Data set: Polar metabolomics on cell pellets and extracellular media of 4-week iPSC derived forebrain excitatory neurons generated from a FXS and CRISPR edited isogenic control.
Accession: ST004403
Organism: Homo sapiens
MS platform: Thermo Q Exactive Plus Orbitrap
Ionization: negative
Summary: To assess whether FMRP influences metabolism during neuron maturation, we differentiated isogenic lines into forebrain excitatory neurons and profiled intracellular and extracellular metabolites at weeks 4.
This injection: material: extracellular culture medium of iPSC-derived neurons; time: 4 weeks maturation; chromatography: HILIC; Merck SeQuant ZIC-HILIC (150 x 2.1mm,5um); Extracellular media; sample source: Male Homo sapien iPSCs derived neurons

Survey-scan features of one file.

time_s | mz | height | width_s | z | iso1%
975 | 215.093 | 3.8e5 | 9 | - | -
975 | 215.068 | 3.7e5 | 9 | - | -
975 | 186.067 | 3.7e5 | 7 | - | -
975 | 186.041 | 3.7e5 | 9 | - | -
975 | 242.068 | 3.6e5 | 8 | - | -
975 | 223.074 | 3.6e5 | 8 | - | -
975 | 141.020 | 3.6e5 | 9 | - | -
975 | 218.104 | 3.5e5 | 9 | - | -
975 | 181.072 | 3.5e5 | 9 | - | -
975 | 204.077 | 3.4e5 | 9 | - | -
975 | 217.084 | 3.4e5 | 9 | - | -
975 | 235.084 | 3.3e5 | 7 | - | -
975 | 215.057 | 3.2e5 | 9 | - | -
975 | 174.030 | 3.2e5 | 9 | - | -
975 | 106.016 | 3.2e5 | 7 | - | -
975 | 197.083 | 3.1e5 | 9 | - | -
975 | 233.068 | 3.1e5 | 8 | - | -
975 | 161.035 | 3.1e5 | 9 | - | -
975 | 181.051 | 3.0e5 | 10 | - | -
975 | 197.058 | 2.9e5 | 9 | - | -
975 | 201.041 | 2.9e5 | 10 | - | -
975 | 192.041 | 2.9e5 | 9 | - | -
975 | 166.025 | 2.9e5 | 7 | - | -
975 | 285.111 | 2.9e5 | 9 | - | -
975 | 156.031 | 2.8e5 | 9 | - | -
975 | 165.030 | 2.7e5 | 7 | - | -
975 | 282.111 | 2.7e5 | 8 | - | -
975 | 216.052 | 2.6e5 | 9 | - | -
975 | 196.072 | 2.6e5 | 7 | - | -
975 | 195.052 | 2.6e5 | 9 | - | -
975 | 165.066 | 2.6e5 | 9 | - | -
975 | 106.036 | 2.5e5 | 9 | - | -
975 | 208.072 | 2.5e5 | 9 | - | -
975 | 139.061 | 2.5e5 | 9 | - | -
975 | 283.095 | 2.5e5 | 8 | - | -
975 | 195.067 | 2.4e5 | 7 | - | -
975 | 224.058 | 2.4e5 | 7 | - | -
975 | 233.104 | 2.4e5 | 8 | - | -
975 | 198.042 | 2.4e5 | 9 | - | -
975 | 227.094 | 2.3e5 | 7 | - | -
975 | 219.052 | 2.3e5 | 9 | - | -
975 | 211.062 | 2.3e5 | 9 | - | -
975 | 138.019 | 2.3e5 | 4 | - | -
975 | 298.106 | 2.2e5 | 7 | - | -
975 | 294.111 | 2.1e5 | 8 | - | -
975 | 195.088 | 2.1e5 | 7 | - | -
975 | 238.084 | 2.1e5 | 7 | - | -
975 | 269.080 | 2.0e5 | 10 | - | -
975 | 228.053 | 2.0e5 | 9 | - | -
975 | 222.088 | 2.0e5 | 4 | - | -
975 | 279.100 | 1.8e5 | 9 | - | -
975 | 249.089 | 1.7e5 | 9 | - | -
975 | 225.078 | 1.7e5 | 9 | - | -
975 | 246.063 | 1.7e5 | 7 | - | -
975 | 185.057 | 1.6e5 | 7 | - | -
975 | 213.186 | 1.5e5 | 226 | - | -
975 | 264.101 | 1.5e5 | 10 | - | -
975 | 231.052 | 1.5e5 | 4 | - | -
975 | 237.099 | 1.4e5 | 6 | - | -
975 | 258.111 | 1.4e5 | 4 | - | -
975 | 287.090 | 1.3e5 | 9 | - | -
975 | 231.063 | 1.3e5 | 4 | - | -
975 | 291.112 | 1.3e5 | 4 | - | -
975 | 241.121 | 1.3e5 | 9 | - | -
975 | 242.105 | 3.8e5 | 9 | - | -
975 | 253.085 | 3.6e5 | 9 | - | -
975 | 234.100 | 3.5e5 | 7 | - | -
975 | 231.089 | 3.5e5 | 8 | - | -
975 | 237.089 | 3.4e5 | 9 | 1 | 10
975 | 258.100 | 3.3e5 | 9 | - | -
975 | 224.094 | 3.2e5 | 9 | - | -
975 | 239.105 | 3.1e5 | 9 | 1 | 8
975 | 245.079 | 2.9e5 | 7 | - | -
975 | 273.111 | 2.5e5 | 9 | - | -
975 | 257.116 | 2.5e5 | 9 | - | -
975 | 238.073 | 2.4e5 | 8 | 1 | 12
975 | 268.096 | 2.3e5 | 9 | - | -
975 | 270.111 | 2.0e5 | 8 | - | -
975 | 222.078 | 1.8e5 | 8 | - | -
975 | 234.063 | 1.7e5 | 7 | - | -
975 | 297.111 | 1.6e5 | 9 | - | -
975 | 265.085 | 1.6e5 | 7 | - | -
975 | 252.089 | 1.6e5 | 10 | 1 | 17
975 | 245.116 | 1.3e5 | 7 | - | -
976 | 229.073 | 3.9e5 | 7 | - | -
976 | 267.100 | 3.7e5 | 9 | 1 | 8
976 | 206.068 | 3.7e5 | 9 | - | -
976 | 164.057 | 3.5e5 | 9 | - | -
976 | 269.116 | 3.5e5 | 8 | - | -
976 | 156.041 | 3.4e5 | 9 | - | -
976 | 227.105 | 3.4e5 | 7 | - | -
976 | 188.094 | 3.3e5 | 9 | - | -
976 | 204.052 | 3.1e5 | 9 | - | -
976 | 187.073 | 3.1e5 | 9 | - | -
976 | 248.079 | 3.1e5 | 7 | - | -
976 | 96.044 | 2.9e5 | 9 | - | -
976 | 192.089 | 2.8e5 | 9 | - | -
976 | 154.025 | 2.8e5 | 9 | - | -
976 | 168.077 | 2.7e5 | 9 | - | -
976 | 262.095 | 2.7e5 | 7 | - | -
